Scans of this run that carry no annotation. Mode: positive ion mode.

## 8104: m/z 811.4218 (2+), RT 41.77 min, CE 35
666.226 (10), 679.845 (7), 680.471 (40), 722.897 (10), 736.914 (100), 788.273 (13), 789.053 (7), 1066.414 (6), 1165.494 (14), 1222.500 (5)

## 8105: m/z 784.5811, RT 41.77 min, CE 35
387.064 (19), 502.569 (10), 503.371 (13), 504.382 (10), 522.446 (19), 539.254 (18), 553.323 (15), 599.458 (27), 601.273 (12), 643.501 (100)

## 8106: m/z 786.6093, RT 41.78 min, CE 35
349.284 (11), 502.339 (36), 503.322 (21), 506.393 (19), 524.367 (13), 553.613 (100), 554.301 (46), 707.534 (13), 732.397 (12), 768.466 (26)

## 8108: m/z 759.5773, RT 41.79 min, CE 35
317.074 (10), 455.663 (18), 478.310 (32), 479.411 (41), 496.281 (100), 497.548 (9), 502.446 (53), 503.476 (60), 520.571 (7), 575.864 (13)

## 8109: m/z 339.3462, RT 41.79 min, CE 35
135.114 (3), 149.107 (4), 150.157 (5), 227.249 (5), 241.285 (4), 304.341 (71), 322.207 (100)

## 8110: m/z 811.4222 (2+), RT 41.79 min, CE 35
666.299 (13), 679.908 (15), 680.514 (42), 722.799 (12), 736.770 (100), 737.495 (36), 788.513 (25), 793.636 (10), 1066.486 (8), 1165.544 (15)

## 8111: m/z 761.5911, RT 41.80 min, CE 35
427.344 (29), 479.351 (100), 496.300 (29), 497.252 (62), 503.236 (41), 504.554 (62), 505.443 (43), 577.653 (39), 607.131 (47), 743.578 (30)

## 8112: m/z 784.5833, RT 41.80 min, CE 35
387.356 (28), 503.342 (10), 504.437 (17), 520.327 (7), 521.273 (12), 522.286 (17), 548.665 (10), 599.383 (12), 643.275 (100), 766.858 (14)

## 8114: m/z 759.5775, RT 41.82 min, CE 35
478.651 (52), 479.716 (24), 496.321 (80), 497.489 (19), 502.499 (100), 503.491 (47), 520.449 (22), 521.357 (13), 574.562 (29), 576.610 (15)

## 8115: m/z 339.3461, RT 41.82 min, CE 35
150.193 (3), 163.182 (4), 164.144 (4), 178.179 (3), 226.260 (3), 227.261 (4), 241.294 (6), 255.318 (4), 304.321 (74), 322.293 (100)

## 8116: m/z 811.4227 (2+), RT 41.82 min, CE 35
666.186 (12), 680.201 (46), 680.977 (20), 723.000 (17), 736.794 (100), 737.471 (29), 788.334 (16), 788.976 (9), 1165.453 (20), 1222.491 (7)

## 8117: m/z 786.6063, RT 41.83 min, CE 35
502.387 (100), 506.426 (24), 524.255 (21), 553.493 (21), 601.379 (25), 627.609 (35), 645.613 (31), 697.022 (29), 740.585 (23), 768.452 (84)

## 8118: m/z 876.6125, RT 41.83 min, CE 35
548.144 (54), 565.310 (77), 598.453 (96), 715.468 (43), 732.494 (52), 759.463 (55), 778.566 (100), 791.124 (94), 830.818 (42), 840.359 (83)

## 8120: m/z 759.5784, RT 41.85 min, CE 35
455.266 (19), 478.337 (37), 479.237 (15), 496.405 (100), 502.329 (94), 503.657 (39), 574.582 (17), 576.652 (14), 618.871 (28), 736.558 (13)

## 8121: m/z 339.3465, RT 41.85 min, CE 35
135.077 (4), 163.183 (3), 198.249 (4), 241.268 (5), 269.299 (4), 304.241 (77), 322.223 (100)

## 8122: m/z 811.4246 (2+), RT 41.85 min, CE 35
666.276 (16), 680.360 (67), 722.920 (19), 736.710 (100), 737.449 (43), 788.496 (22), 793.650 (12), 1066.442 (9), 1164.547 (12), 1165.521 (19)

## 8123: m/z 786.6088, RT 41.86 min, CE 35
478.428 (33), 502.326 (96), 524.532 (24), 547.619 (24), 549.415 (33), 553.773 (100), 601.548 (24), 699.310 (23), 745.896 (27), 768.293 (82)

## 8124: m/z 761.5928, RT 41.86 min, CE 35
483.280 (38), 497.341 (91), 504.345 (26), 505.231 (67), 522.406 (35), 576.519 (100), 589.438 (44), 620.398 (65), 681.774 (39), 743.055 (33)

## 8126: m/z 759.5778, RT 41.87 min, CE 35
328.835 (13), 478.462 (85), 496.252 (75), 497.483 (82), 502.463 (100), 503.396 (72), 575.460 (42), 595.902 (22), 711.611 (14), 741.789 (29)

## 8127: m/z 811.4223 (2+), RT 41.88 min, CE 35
666.485 (12), 680.231 (42), 681.025 (13), 722.888 (19), 736.965 (100), 788.522 (16), 793.586 (9), 1164.504 (9), 1165.557 (13), 1222.575 (8)

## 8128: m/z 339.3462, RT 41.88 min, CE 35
164.197 (3), 255.248 (4), 283.286 (4), 322.277 (100)

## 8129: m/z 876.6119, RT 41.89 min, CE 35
413.143 (43), 450.972 (31), 532.521 (35), 539.285 (32), 550.413 (41), 598.156 (41), 624.447 (61), 790.443 (68), 836.920 (45), 858.429 (100)

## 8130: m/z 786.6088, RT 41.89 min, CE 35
502.448 (60), 503.379 (38), 506.440 (27), 524.300 (15), 553.540 (92), 645.331 (31), 658.254 (17), 740.682 (14), 750.696 (15), 768.228 (100)

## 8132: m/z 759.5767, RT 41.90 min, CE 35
422.203 (12), 479.355 (9), 496.270 (100), 497.233 (66), 502.461 (45), 503.283 (11), 575.736 (24), 576.638 (31), 661.374 (9), 725.624 (5)

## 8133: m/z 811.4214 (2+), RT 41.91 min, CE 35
666.220 (11), 679.895 (16), 680.529 (46), 722.973 (12), 736.821 (100), 737.549 (26), 788.464 (21), 1164.560 (8), 1165.534 (17), 1222.501 (9)

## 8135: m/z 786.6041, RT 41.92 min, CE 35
478.297 (15), 502.310 (34), 553.646 (100), 603.433 (14), 613.516 (24), 645.536 (20), 657.470 (18), 688.490 (20), 725.457 (13), 768.308 (88)

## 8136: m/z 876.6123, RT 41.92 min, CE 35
297.344 (47), 438.348 (37), 502.610 (36), 594.137 (38), 598.271 (55), 624.502 (76), 732.399 (35), 776.470 (35), 790.410 (69), 858.593 (100)

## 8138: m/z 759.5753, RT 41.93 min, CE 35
446.172 (13), 479.699 (35), 496.361 (69), 497.211 (8), 502.437 (100), 503.355 (27), 521.112 (20), 575.496 (5), 576.513 (35), 619.528 (9)

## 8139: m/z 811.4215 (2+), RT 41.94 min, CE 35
666.224 (13), 680.234 (49), 680.964 (14), 722.805 (13), 736.818 (100), 737.539 (26), 788.323 (15), 1164.678 (10), 1165.561 (17), 1222.567 (9)

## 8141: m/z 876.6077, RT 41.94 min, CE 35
522.435 (15), 550.794 (14), 579.554 (15), 592.321 (25), 597.449 (21), 624.166 (22), 724.459 (22), 790.322 (100), 841.362 (16), 858.174 (44)

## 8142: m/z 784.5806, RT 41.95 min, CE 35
387.361 (13), 430.064 (12), 502.270 (17), 503.392 (26), 504.408 (12), 521.632 (20), 553.462 (16), 643.374 (100), 653.863 (10), 725.195 (16)

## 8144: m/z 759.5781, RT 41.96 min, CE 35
339.015 (54), 479.476 (29), 496.278 (96), 497.237 (100), 502.357 (81), 575.824 (20), 729.115 (28), 735.170 (20), 739.416 (20), 742.251 (18)

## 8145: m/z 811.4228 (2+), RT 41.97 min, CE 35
666.430 (16), 680.013 (17), 680.613 (35), 722.723 (12), 736.299 (11), 737.016 (100), 788.532 (20), 1066.449 (7), 1164.701 (9), 1165.523 (15)

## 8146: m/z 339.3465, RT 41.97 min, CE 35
136.165 (3), 150.181 (4), 164.200 (3), 241.212 (4), 255.264 (5), 269.304 (6), 322.305 (100)

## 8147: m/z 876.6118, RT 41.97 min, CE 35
503.290 (10), 554.076 (12), 598.184 (11), 616.404 (11), 624.287 (17), 776.729 (19), 789.478 (25), 790.347 (100), 830.397 (18), 858.602 (16)

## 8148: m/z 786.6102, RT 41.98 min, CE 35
446.429 (11), 502.335 (40), 506.427 (24), 522.420 (8), 524.394 (30), 553.807 (100), 558.837 (10), 644.316 (10), 767.544 (12), 768.287 (62)

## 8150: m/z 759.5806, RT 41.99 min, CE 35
478.440 (37), 496.423 (88), 497.313 (100), 503.469 (82), 525.471 (6), 576.490 (11), 618.449 (7), 655.511 (28), 740.918 (51), 741.691 (27)

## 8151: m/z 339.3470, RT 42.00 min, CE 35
135.169 (4), 164.161 (3), 227.254 (3), 241.240 (4), 255.308 (5), 269.279 (4), 304.252 (76), 322.261 (100)

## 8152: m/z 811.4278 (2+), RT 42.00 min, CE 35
666.234 (9), 680.487 (41), 722.941 (13), 736.895 (100), 788.280 (12), 793.644 (6), 1066.454 (6), 1164.380 (7), 1165.468 (15), 1222.549 (6)

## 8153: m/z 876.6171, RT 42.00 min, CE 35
429.353 (14), 539.637 (12), 603.394 (26), 766.653 (30), 786.294 (27), 790.407 (100), 791.044 (20), 802.964 (12), 811.171 (17), 858.551 (35)

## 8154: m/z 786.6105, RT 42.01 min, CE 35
399.038 (28), 471.572 (30), 502.174 (91), 503.363 (59), 524.453 (100), 553.421 (60), 629.041 (31), 645.022 (33), 645.653 (50), 768.141 (71)

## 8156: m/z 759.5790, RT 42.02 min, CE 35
478.453 (55), 479.365 (35), 496.486 (78), 497.554 (24), 502.141 (70), 503.447 (100), 521.461 (35), 535.196 (13), 576.264 (31), 741.464 (7)

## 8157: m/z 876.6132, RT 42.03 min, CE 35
540.448 (38), 624.299 (34), 691.692 (62), 778.516 (39), 790.416 (100), 803.305 (38), 830.100 (53), 844.507 (51), 858.414 (36), 859.272 (32)

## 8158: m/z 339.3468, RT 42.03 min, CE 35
111.099 (3), 164.176 (3), 192.212 (3), 227.264 (6), 241.264 (5), 304.339 (75), 322.226 (100)

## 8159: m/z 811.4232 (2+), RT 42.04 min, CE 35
666.359 (12), 680.244 (34), 681.002 (9), 722.937 (13), 727.971 (6), 736.965 (100), 788.523 (18), 793.600 (7), 1164.569 (6), 1165.510 (13)

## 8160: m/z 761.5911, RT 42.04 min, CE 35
479.446 (47), 481.445 (19), 504.517 (59), 505.511 (100), 575.663 (20), 576.501 (48), 619.051 (26), 620.518 (74), 734.044 (38), 743.901 (21)

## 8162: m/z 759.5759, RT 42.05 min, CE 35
478.555 (48), 479.584 (13), 496.123 (76), 497.406 (23), 502.331 (100), 503.346 (91), 575.136 (19), 587.597 (8), 597.826 (27), 747.124 (24)

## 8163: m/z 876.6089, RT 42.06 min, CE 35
554.265 (32), 566.420 (20), 597.308 (30), 598.403 (25), 624.464 (30), 736.228 (26), 776.543 (19), 790.266 (100), 844.673 (22), 858.450 (28)

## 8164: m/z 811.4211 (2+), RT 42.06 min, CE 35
666.263 (9), 680.169 (33), 681.003 (13), 722.761 (9), 723.508 (7), 728.083 (7), 736.960 (100), 788.323 (12), 793.603 (9), 1165.496 (16)

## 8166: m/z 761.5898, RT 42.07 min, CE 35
479.502 (20), 496.302 (31), 504.427 (79), 576.486 (100), 599.442 (16), 620.111 (35), 677.354 (26), 715.490 (25), 721.592 (27), 743.374 (33)

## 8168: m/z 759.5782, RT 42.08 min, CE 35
280.965 (13), 478.160 (20), 496.423 (100), 497.530 (25), 503.240 (77), 520.315 (19), 533.469 (15), 574.500 (12), 609.514 (11), 750.798 (22)

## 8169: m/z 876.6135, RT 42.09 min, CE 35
274.149 (28), 431.058 (29), 588.356 (26), 598.357 (33), 614.054 (28), 620.032 (38), 748.446 (56), 759.353 (38), 790.574 (43), 858.057 (100)

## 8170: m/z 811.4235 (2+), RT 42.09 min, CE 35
666.142 (10), 680.250 (42), 680.958 (13), 722.808 (10), 736.891 (100), 737.882 (7), 788.324 (13), 789.111 (9), 793.813 (8), 1165.499 (15)

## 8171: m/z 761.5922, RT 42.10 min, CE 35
479.455 (67), 496.223 (39), 498.106 (63), 503.471 (49), 504.434 (98), 576.727 (73), 619.009 (41), 645.268 (100), 663.424 (60), 743.528 (56)

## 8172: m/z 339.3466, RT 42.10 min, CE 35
164.176 (5), 206.219 (3), 213.212 (4), 227.273 (4), 241.207 (4), 269.331 (4), 304.255 (82), 322.215 (100)

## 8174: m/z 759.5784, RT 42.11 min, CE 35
284.036 (40), 422.344 (16), 478.350 (66), 497.365 (55), 502.275 (100), 503.299 (96), 521.357 (26), 575.385 (54), 588.915 (19), 618.019 (44)

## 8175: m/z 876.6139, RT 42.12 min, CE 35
466.839 (72), 502.221 (100), 538.467 (77), 597.828 (80), 631.833 (79), 730.560 (66), 735.328 (60), 736.640 (56), 811.215 (58), 858.884 (79)

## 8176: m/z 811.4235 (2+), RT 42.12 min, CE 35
666.353 (17), 680.545 (52), 722.804 (12), 736.734 (100), 737.483 (37), 788.515 (25), 793.666 (9), 1066.479 (9), 1164.578 (8), 1165.562 (17)

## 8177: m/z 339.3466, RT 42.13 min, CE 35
149.148 (4), 163.179 (3), 269.313 (4), 303.694 (11), 304.325 (61), 322.218 (100)

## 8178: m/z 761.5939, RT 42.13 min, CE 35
455.172 (38), 478.497 (28), 496.419 (33), 497.255 (40), 504.369 (23), 505.407 (100), 576.300 (38), 592.345 (22), 620.317 (49), 632.935 (46)

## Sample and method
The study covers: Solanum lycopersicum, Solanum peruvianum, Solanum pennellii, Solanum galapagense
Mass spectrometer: LTQ-FT (Thermo Fisher Scientific)
Run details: tissue: fruit; cultivar: LA1777; organism: Solanum habrochaites
Study: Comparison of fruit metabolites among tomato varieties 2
